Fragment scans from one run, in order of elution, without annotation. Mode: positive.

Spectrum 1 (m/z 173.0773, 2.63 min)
[79.946,85], [88.010,108], [90.904,186], [118.939,118], [125.957,124], [126.914,69], [145.070,42], [148.976,127], [149.937,85], [149.950,108], [149.971,85], [167.950,180], [173.075,1000].

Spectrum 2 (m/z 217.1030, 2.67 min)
[88.076,70], [106.085,77], [133.968,44], [151.937,58], [174.958,48], [187.048,66], [192.960,112], [198.182,44], [209.072,62], [214.093,62], [217.104,1000].

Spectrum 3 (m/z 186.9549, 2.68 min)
[105.934,109], [114.959,86], [118.940,168], [119.947,159], [141.954,100], [145.923,105], [146.956,123], [153.956,455], [154.963,118], [162.964,136], [163.110,164], [163.942,318], [181.950,1000].

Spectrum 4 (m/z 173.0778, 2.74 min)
[99.002,100], [110.976,111], [112.955,94], [122.020,64], [130.964,58], [131.924,267], [132.002,189], [148.973,86], [149.939,222], [150.015,136], [151.941,97], [155.970,72], [171.056,83], [173.076,1000].

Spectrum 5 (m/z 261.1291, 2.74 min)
[126.092,110], [138.984,39], [143.984,103], [156.996,96], [188.947,128], [191.122,92], [203.019,74], [259.122,142], [261.129,1000].

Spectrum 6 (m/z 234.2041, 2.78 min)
[88.074,145], [135.112,61], [186.184,368], [191.948,56], [217.121,103], [234.206,1000].

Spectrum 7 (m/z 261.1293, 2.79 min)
[132.063,136], [154.940,93], [230.138,183], [232.037,90], [253.953,90], [261.127,1000].

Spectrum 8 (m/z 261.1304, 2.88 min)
[138.061,68], [172.988,45], [183.132,88], [255.090,68], [259.116,104], [261.128,1000].

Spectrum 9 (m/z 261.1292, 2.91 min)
[149.937,79], [186.931,100], [192.101,111], [208.925,76], [255.115,73], [259.101,76], [261.130,1000].

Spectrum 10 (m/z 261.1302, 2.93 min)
[93.068,70], [159.081,58], [164.991,44], [175.053,65], [200.103,77], [205.132,79], [219.023,102], [219.934,56], [244.161,58], [259.130,121], [259.318,33], [261.131,1000].

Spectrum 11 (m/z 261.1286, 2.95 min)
[124.074,85], [127.029,94], [195.117,100], [198.029,147], [205.038,75], [208.979,63], [215.221,135], [229.047,97], [243.096,97], [244.055,63], [259.111,107], [261.129,1000].

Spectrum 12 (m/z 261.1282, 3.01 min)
[125.098,60], [131.087,79], [158.088,57], [181.125,67], [216.134,60], [217.095,95], [226.903,134], [237.123,64], [259.112,62], [261.128,1000].

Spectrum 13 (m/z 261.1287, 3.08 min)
[133.965,107], [199.141,145], [208.883,90], [223.145,100], [259.138,121], [261.127,1000].

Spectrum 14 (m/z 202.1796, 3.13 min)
[105.070,130], [145.987,130], [155.972,126], [156.978,176], [174.182,1000], [185.168,126], [187.119,42], [202.182,634].

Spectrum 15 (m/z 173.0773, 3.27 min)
[80.991,98], [88.955,111], [130.009,105], [137.129,31], [149.933,31], [150.012,309], [155.109,87], [155.971,57], [173.077,1000].

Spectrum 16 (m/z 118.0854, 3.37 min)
[101.049,69], [118.085,1000].

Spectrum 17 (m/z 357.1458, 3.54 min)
[91.056,58], [121.099,60], [126.098,42], [128.108,61], [145.099,43], [183.016,37], [196.080,45], [197.131,45], [202.168,51], [223.023,45], [226.889,35], [295.260,32], [309.251,70], [311.169,58], [314.148,53], [332.200,20], [333.197,46], [355.152,39], [355.210,19], [355.247,172], [355.273,92], [357.146,1000].

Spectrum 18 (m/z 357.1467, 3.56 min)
[91.055,29], [119.084,48], [123.117,44], [125.021,40], [151.106,30], [161.128,48], [183.139,35], [203.080,38], [209.158,34], [212.062,31], [213.164,53], [226.992,29], [236.248,33], [309.264,54], [310.260,44], [314.188,35], [332.196,103], [333.200,30], [335.170,39], [339.194,29], [355.249,151], [357.146,1000].

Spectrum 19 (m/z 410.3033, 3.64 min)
[81.069,42], [87.042,44], [126.091,51], [131.022,47], [133.096,62], [139.109,45], [151.142,44], [173.126,49], [185.017,56], [191.179,46], [254.188,51], [291.201,59], [292.210,51], [294.220,82], [349.198,91], [349.745,42], [351.179,65], [379.117,43], [387.154,42], [405.161,47], [408.233,43], [410.305,1000].

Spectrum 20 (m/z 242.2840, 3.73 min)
[85.097,156], [99.115,42], [168.061,106], [202.214,160], [206.200,49], [242.282,1000].

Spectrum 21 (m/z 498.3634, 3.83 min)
[89.058,58], [133.085,62], [177.113,79], [199.168,1000], [200.174,143], [221.124,28], [446.785,63], [481.339,35].

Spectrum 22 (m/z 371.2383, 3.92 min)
[101.058,29], [112.117,67], [129.049,72], [147.051,65], [147.115,72], [148.037,52], [152.862,42], [215.021,58], [238.101,87], [260.974,58], [265.757,27], [346.210,61], [369.304,43], [369.348,54], [371.240,1000].

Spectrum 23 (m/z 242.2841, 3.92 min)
[81.070,105], [123.078,71], [214.998,102], [219.866,99], [223.199,79], [230.919,62], [242.281,1000].

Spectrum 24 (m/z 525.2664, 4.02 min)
[89.062,36], [119.083,98], [133.086,102], [145.104,40], [206.922,41], [211.051,40], [234.136,45], [263.197,73], [345.224,36], [381.080,36], [403.235,37], [405.235,57], [465.249,95], [466.248,55], [468.251,75], [483.280,48], [486.284,45], [505.366,41], [519.190,37], [523.242,41], [523.291,123], [525.264,1000].

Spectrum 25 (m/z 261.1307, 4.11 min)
[185.076,45], [186.094,56], [214.121,60], [229.150,278], [231.860,58], [244.167,311], [254.947,47], [259.113,54], [261.128,1000].

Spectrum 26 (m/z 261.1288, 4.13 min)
[135.111,93], [205.021,182], [229.145,271], [259.117,93], [261.130,1000].

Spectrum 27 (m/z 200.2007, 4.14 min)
[88.075,190], [89.079,80], [102.091,74], [114.946,114], [129.070,91], [156.135,116], [182.995,94], [200.197,1000].

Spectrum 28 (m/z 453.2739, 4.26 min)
[85.103,10], [87.045,13], [89.058,108], [117.089,13], [124.080,12], [131.070,16], [133.085,74], [165.164,10], [177.112,36], [183.176,11], [213.137,9], [227.200,415], [228.203,88], [313.275,24], [438.510,9], [450.263,33], [450.776,20], [451.273,24], [453.277,1000].

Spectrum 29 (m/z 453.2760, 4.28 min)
[81.071,10], [89.059,68], [95.083,17], [115.059,10], [131.066,20], [133.085,31], [175.096,15], [177.113,14], [181.044,8], [209.117,9], [220.031,9], [226.270,10], [227.200,403], [228.204,30], [232.128,12], [233.068,11], [371.213,9], [377.220,9], [450.269,35], [450.759,10], [451.273,19], [453.274,1000].

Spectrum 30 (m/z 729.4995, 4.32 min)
[89.058,93], [133.084,103], [177.112,54], [221.137,21], [227.200,1000], [228.203,133], [727.438,60], [727.943,45].

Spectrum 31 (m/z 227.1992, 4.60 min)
[105.932,70], [128.950,87], [140.999,61], [167.182,119], [207.950,116], [227.201,1000].

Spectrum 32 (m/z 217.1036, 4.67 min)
[174.898,105], [195.971,84], [217.103,1000].

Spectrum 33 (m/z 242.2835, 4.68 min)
[171.075,101], [209.896,71], [242.286,1000].

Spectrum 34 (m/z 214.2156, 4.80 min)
[88.074,33], [174.896,50], [176.139,39], [197.207,42], [214.215,1000].

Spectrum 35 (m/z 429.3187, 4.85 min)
[85.066,59], [113.099,49], [116.068,38], [133.101,31], [135.037,35], [137.130,37], [149.136,76], [162.135,111], [203.106,56], [203.174,48], [238.986,44], [247.245,40], [253.193,56], [271.210,68], [289.247,60], [318.197,52], [325.280,31], [355.251,29], [370.352,31], [409.305,55], [427.338,50], [429.323,1000].

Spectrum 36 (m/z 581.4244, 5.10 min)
[89.058,81], [93.068,46], [95.088,20], [133.084,82], [177.106,25], [255.232,1000], [256.237,144], [521.304,39], [522.326,26], [577.835,34], [579.354,212].

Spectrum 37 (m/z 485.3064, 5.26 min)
[105.068,29], [108.079,30], [135.069,30], [165.092,28], [178.118,38], [199.094,28], [207.173,32], [217.102,26], [275.110,107], [305.252,34], [315.185,25], [415.475,28], [421.326,32], [424.366,27], [427.298,34], [441.294,58], [462.347,31], [465.397,25], [482.391,31], [482.445,32], [483.317,34], [485.307,1000].

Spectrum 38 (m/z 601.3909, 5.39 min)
[79.054,35], [83.086,25], [105.067,25], [144.071,34], [147.114,27], [171.135,50], [175.147,34], [177.108,39], [183.121,26], [275.171,25], [309.270,36], [441.256,24], [490.362,26], [509.353,28], [517.274,24], [559.314,26], [587.451,26], [596.989,26], [598.396,27], [599.179,26], [599.411,56], [601.392,1000].

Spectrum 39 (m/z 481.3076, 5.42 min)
[87.045,6], [89.058,29], [97.104,6], [109.101,9], [133.084,21], [137.136,6], [166.088,5], [188.108,6], [210.116,6], [239.240,9], [283.262,134], [284.266,19], [285.270,6], [478.301,6], [481.307,1000].

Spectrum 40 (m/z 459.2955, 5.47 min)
[87.047,20], [123.100,18], [123.118,20], [133.086,16], [135.090,16], [143.105,18], [144.077,26], [177.113,21], [178.027,14], [181.042,21], [201.098,16], [216.077,24], [257.175,14], [283.260,52], [284.269,59], [308.322,14], [425.199,15], [438.698,37], [456.275,22], [456.785,21], [457.338,38], [459.294,1000].

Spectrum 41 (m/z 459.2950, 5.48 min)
[95.049,46], [110.057,35], [123.056,33], [123.114,50], [126.093,55], [163.025,37], [169.126,46], [225.060,65], [228.205,53], [237.146,38], [251.071,50], [283.257,52], [284.264,29], [316.089,50], [357.272,38], [388.313,75], [430.241,78], [447.656,32], [448.418,26], [457.316,67], [457.370,41], [459.294,1000].

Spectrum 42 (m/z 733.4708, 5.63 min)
[89.060,13], [133.084,11], [166.091,9], [175.126,8], [213.079,8], [283.258,17], [284.265,18], [285.268,14], [363.159,9], [375.194,8], [451.215,34], [477.229,11], [513.338,10], [595.362,9], [654.754,12], [675.467,57], [676.478,9], [729.506,13], [730.013,12], [730.522,15], [731.519,13], [733.470,1000].

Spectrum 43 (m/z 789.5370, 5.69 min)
[89.060,6], [115.058,6], [133.082,11], [135.116,9], [147.114,6], [232.134,6], [283.272,8], [309.276,21], [310.280,24], [311.291,12], [507.276,12], [579.268,6], [613.374,7], [687.426,6], [719.497,5], [785.583,8], [786.519,9], [786.592,7], [787.349,6], [787.504,6], [787.748,5], [789.534,1000].

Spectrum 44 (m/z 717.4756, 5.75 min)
[121.097,7], [124.007,6], [147.125,8], [171.137,37], [172.137,19], [199.168,36], [200.169,14], [283.262,10], [309.272,7], [351.183,8], [352.296,6], [421.292,6], [545.327,17], [573.361,7], [574.350,6], [599.382,6], [713.530,14], [714.522,16], [714.763,7], [715.456,21], [715.797,6], [717.474,1000].

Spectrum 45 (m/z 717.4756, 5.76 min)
[121.102,7], [133.088,5], [171.135,37], [172.143,15], [174.137,6], [199.172,22], [200.172,9], [203.179,6], [227.197,6], [283.272,7], [311.292,7], [349.759,6], [357.280,7], [545.330,18], [573.377,10], [714.475,5], [714.540,11], [714.776,12], [715.384,7], [715.453,23], [715.971,6], [717.476,1000].

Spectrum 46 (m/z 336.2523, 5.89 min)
[111.040,61], [115.067,81], [133.088,74], [182.148,74], [195.095,118], [205.198,44], [207.213,64], [224.127,875], [225.130,290], [227.198,71], [277.253,106], [321.311,71], [330.397,64], [334.153,37], [334.305,61], [336.250,1000].

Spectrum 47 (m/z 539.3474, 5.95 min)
[85.099,12], [89.058,42], [95.087,28], [97.101,12], [103.038,17], [129.052,13], [131.066,12], [142.028,21], [155.174,14], [177.115,19], [221.131,18], [267.260,14], [283.255,39], [284.267,19], [311.293,237], [312.294,63], [377.216,23], [458.003,16], [494.762,12], [525.289,13], [536.335,26], [539.350,1000].

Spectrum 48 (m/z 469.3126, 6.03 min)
[89.058,80], [95.088,25], [120.961,17], [133.082,24], [154.046,18], [177.112,22], [179.175,18], [187.060,19], [205.103,32], [283.263,33], [311.296,122], [312.289,18], [351.286,24], [386.976,32], [407.336,18], [410.221,17], [448.408,24], [466.366,25], [467.262,42], [467.314,18], [467.451,24], [469.313,1000].

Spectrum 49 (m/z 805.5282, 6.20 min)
[133.087,11], [171.136,18], [177.115,9], [231.078,16], [311.289,34], [312.296,26], [363.159,9], [393.207,9], [437.239,9], [495.244,32], [519.319,10], [523.212,10], [569.432,9], [577.318,9], [585.452,10], [673.444,9], [747.515,35], [748.526,18], [749.543,9], [802.584,20], [803.515,117], [805.530,1000].

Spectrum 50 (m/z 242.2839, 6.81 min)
[197.086,69], [226.175,53], [242.287,1000].

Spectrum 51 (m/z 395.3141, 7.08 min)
[95.081,96], [130.125,93], [133.103,131], [171.105,67], [183.137,131], [214.167,86], [335.137,83], [393.199,131], [393.305,303], [395.318,1000].

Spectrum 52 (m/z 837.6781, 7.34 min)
[99.080,9], [133.085,9], [171.137,82], [172.137,9], [173.156,9], [199.167,64], [227.199,272], [228.202,34], [229.210,8], [255.230,59], [283.262,102], [284.268,21], [311.291,58], [312.295,45], [313.300,9], [315.246,8], [553.409,10], [715.524,11], [833.720,9], [834.733,10], [835.551,25], [837.678,1000].

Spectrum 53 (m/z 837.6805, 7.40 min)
[171.133,18], [199.167,9], [227.200,413], [228.203,38], [255.233,16], [283.262,16], [311.292,18], [312.297,34], [313.302,8], [553.405,12], [715.519,9], [833.722,12], [835.560,28], [837.681,1000].

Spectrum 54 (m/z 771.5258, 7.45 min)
[87.041,14], [98.983,116], [105.068,15], [116.997,26], [205.081,14], [227.201,64], [228.210,14], [267.169,23], [289.161,13], [308.161,13], [338.343,19], [359.752,15], [413.254,13], [435.359,40], [436.358,14], [440.355,23], [517.299,17], [545.331,54], [547.328,19], [591.923,13], [768.566,25], [771.524,1000].

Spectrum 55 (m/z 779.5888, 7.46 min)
[156.104,22], [171.137,879], [172.143,92], [184.071,23], [199.169,95], [200.173,41], [227.200,855], [228.205,57], [255.233,116], [256.234,28], [283.262,1000], [284.266,116], [303.220,21].

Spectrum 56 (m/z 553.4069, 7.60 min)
[95.084,14], [105.069,12], [107.085,9], [111.115,10], [121.098,19], [123.117,13], [135.117,13], [142.023,8], [145.099,22], [147.118,8], [175.144,27], [187.142,9], [209.133,9], [298.346,51], [299.353,12], [459.356,9], [472.362,10], [532.480,9], [550.630,320], [551.417,10], [551.635,168], [553.407,1000].

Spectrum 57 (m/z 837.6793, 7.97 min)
[108.090,6], [117.093,6], [156.104,6], [199.169,29], [200.169,6], [227.197,11], [283.261,19], [284.265,8], [309.279,33], [310.276,9], [311.294,80], [312.298,53], [313.299,16], [553.402,7], [554.412,9], [833.727,14], [834.697,7], [835.585,12], [837.680,1000].

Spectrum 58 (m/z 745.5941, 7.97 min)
[132.105,7], [191.185,8], [238.997,7], [240.983,7], [243.000,10], [254.997,8], [257.013,8], [270.994,9], [283.262,7], [309.099,8], [309.279,24], [310.276,14], [311.243,6], [311.290,17], [327.081,7], [396.318,7], [435.288,6], [562.276,6], [742.552,9], [743.545,10], [743.660,9], [745.597,1000].

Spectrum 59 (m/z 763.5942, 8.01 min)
[227.200,1000], [228.203,126], [255.231,994], [256.234,147], [257.237,20].

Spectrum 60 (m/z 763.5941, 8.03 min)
[199.167,40], [227.200,960], [228.203,146], [255.231,1000], [256.235,151], [283.263,58].

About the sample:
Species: Homo sapiens
Mass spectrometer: maXis
Run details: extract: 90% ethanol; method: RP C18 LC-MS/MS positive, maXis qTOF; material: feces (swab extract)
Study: AMG 500 antibiotics 09222016
